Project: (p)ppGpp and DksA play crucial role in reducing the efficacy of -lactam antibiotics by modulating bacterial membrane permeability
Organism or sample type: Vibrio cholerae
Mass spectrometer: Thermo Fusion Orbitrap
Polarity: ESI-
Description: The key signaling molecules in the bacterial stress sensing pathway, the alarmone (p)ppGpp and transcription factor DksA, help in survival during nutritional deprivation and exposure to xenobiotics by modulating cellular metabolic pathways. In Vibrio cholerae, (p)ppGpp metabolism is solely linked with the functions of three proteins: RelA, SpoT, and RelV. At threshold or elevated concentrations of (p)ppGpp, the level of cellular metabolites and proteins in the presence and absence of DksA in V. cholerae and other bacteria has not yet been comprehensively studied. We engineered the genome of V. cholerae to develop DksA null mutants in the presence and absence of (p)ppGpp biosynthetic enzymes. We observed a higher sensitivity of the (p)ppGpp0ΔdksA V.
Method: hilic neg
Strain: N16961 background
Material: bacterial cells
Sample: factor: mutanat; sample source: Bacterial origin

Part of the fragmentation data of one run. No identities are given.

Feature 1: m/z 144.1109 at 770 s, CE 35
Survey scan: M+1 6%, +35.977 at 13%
# peak_mz|Abundance
61.988|100
61.959|90
50.716|88
96.765|83
141.346|81
87.693|79
54.598|77
86.135|73
81.940|73
66.565|69

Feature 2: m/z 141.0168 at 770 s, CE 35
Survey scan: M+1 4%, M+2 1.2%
# peak_mz|Abundance
59.014|100

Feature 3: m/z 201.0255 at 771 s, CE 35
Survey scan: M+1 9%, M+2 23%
# peak_mz|Abundance
59.014|100
76.034|10
74.107|10
51.926|8

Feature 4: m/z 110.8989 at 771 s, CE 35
# peak_mz|Abundance
104.404|100
62.232|95
51.742|94
53.578|93
54.588|89
52.519|88
57.518|87
81.478|83

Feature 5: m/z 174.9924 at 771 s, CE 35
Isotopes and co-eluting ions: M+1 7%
# peak_mz|Abundance
59.014|100
117.865|18
134.071|18
147.829|18
93.087|17

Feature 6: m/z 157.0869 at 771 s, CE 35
# peak_mz|Abundance
59.014|100

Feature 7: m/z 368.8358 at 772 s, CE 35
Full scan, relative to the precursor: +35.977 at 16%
# peak_mz|Abundance
132.946|100
327.651|68
58.057|59
215.120|55
61.990|54
138.906|53
252.011|52
59.013|48

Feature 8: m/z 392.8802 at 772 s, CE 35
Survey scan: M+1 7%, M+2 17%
# peak_mz|Abundance
59.013|100
156.990|40
186.113|28
227.042|24
249.990|23
74.969|22
69.887|20

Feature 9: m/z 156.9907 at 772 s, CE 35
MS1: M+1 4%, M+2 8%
# peak_mz|Abundance
59.014|100

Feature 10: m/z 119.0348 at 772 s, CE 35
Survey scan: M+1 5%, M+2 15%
# peak_mz|Abundance
59.014|100

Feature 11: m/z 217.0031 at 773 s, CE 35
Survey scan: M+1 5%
# peak_mz|Abundance
59.014|100
174.992|21
191.835|8
91.119|7

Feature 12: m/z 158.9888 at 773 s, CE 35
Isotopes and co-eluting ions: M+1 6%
# peak_mz|Abundance
59.014|100
61.018|4
60.017|4

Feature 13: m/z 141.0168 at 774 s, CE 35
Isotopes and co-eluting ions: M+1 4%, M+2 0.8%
# peak_mz|Abundance
59.014|100

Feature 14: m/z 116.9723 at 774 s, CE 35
# peak_mz|Abundance
59.013|100
99.925|45
73.103|32
75.009|31

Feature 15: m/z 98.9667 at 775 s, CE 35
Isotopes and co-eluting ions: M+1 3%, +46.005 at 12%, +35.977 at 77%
# peak_mz|Abundance
60.993|100
59.013|46
56.784|32
57.303|28
66.045|26
75.789|26
78.795|24
63.333|23

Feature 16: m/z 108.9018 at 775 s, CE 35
# peak_mz|Abundance
77.007|100
64.949|98
107.091|90
101.080|90

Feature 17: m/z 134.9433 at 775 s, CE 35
# peak_mz|Abundance
59.013|100
107.067|49
84.918|47
99.873|46

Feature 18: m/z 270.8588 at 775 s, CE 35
# peak_mz|Abundance
59.013|100
230.212|66
84.055|63
263.097|63
53.987|54
82.107|53
79.974|46

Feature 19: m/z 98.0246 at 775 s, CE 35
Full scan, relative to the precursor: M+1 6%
# peak_mz|Abundance
98.024|100
72.665|67
53.744|65
82.469|61
65.847|58
66.533|58
61.966|57
64.881|55
76.864|54

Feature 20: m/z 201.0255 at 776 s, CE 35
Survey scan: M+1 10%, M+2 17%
# peak_mz|Abundance
59.014|100
111.244|12
55.256|12
111.181|11
173.541|11
135.897|11
51.108|10
54.328|10

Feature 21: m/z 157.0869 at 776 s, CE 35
# peak_mz|Abundance
59.014|100

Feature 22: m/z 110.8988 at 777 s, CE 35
# peak_mz|Abundance
60.037|100
58.072|96
56.942|90

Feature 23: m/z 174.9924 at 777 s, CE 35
# peak_mz|Abundance
59.013|100
124.840|17
107.853|15
70.992|14

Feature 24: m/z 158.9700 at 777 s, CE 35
# peak_mz|Abundance
59.014|100
61.018|6

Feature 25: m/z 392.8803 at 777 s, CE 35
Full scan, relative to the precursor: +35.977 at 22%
# peak_mz|Abundance
59.013|100
156.990|28
183.097|19
286.945|18
91.947|18
51.059|17
277.291|17
52.964|16

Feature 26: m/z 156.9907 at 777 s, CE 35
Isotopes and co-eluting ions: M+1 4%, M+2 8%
# peak_mz|Abundance
59.014|100

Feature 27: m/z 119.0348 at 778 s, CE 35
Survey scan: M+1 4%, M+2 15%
# peak_mz|Abundance
59.014|100

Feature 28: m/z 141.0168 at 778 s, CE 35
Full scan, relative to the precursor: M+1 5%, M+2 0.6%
# peak_mz|Abundance
59.014|100

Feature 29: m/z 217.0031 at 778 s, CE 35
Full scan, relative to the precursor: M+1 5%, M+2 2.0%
# peak_mz|Abundance
59.014|100
174.992|19
217.003|12
134.045|6
55.925|6

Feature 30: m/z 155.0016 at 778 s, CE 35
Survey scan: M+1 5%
# peak_mz|Abundance
59.014|100
76.970|2

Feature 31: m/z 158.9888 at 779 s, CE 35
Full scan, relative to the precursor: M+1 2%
# peak_mz|Abundance
59.014|100
61.018|5
60.017|3

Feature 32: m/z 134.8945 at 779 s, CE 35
# peak_mz|Abundance
59.013|100
134.894|99
97.122|49
107.036|48
72.920|44

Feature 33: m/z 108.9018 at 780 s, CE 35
# peak_mz|Abundance
79.752|100
103.016|93
75.869|78
106.349|71
65.521|70
50.222|62

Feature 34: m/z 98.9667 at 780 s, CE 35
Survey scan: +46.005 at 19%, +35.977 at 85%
# peak_mz|Abundance
60.993|100
59.014|49
69.223|32
96.757|32
69.714|29
89.836|26
82.038|26
55.194|25

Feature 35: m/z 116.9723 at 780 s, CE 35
# peak_mz|Abundance
59.013|100
109.511|43
110.778|41
77.003|38
52.481|38
60.416|38
65.362|38

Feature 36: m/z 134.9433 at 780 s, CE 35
# peak_mz|Abundance
59.013|100
108.845|44
86.068|40

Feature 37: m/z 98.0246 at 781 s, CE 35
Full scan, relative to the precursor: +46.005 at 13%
# peak_mz|Abundance
98.024|100
87.982|90
73.911|86
82.956|83
80.026|70

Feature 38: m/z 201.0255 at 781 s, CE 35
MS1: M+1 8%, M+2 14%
# peak_mz|Abundance
59.014|100
187.077|15
63.617|13
58.878|13
63.417|13
71.559|13
56.445|13
53.652|13
83.542|12
55.252|12
70.300|12
93.582|12

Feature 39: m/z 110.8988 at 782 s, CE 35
# peak_mz|Abundance
86.374|100
61.701|96
60.086|95
96.696|94
51.726|93
61.904|93
53.199|88
82.683|86
67.330|80

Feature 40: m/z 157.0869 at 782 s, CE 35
# peak_mz|Abundance
59.014|100
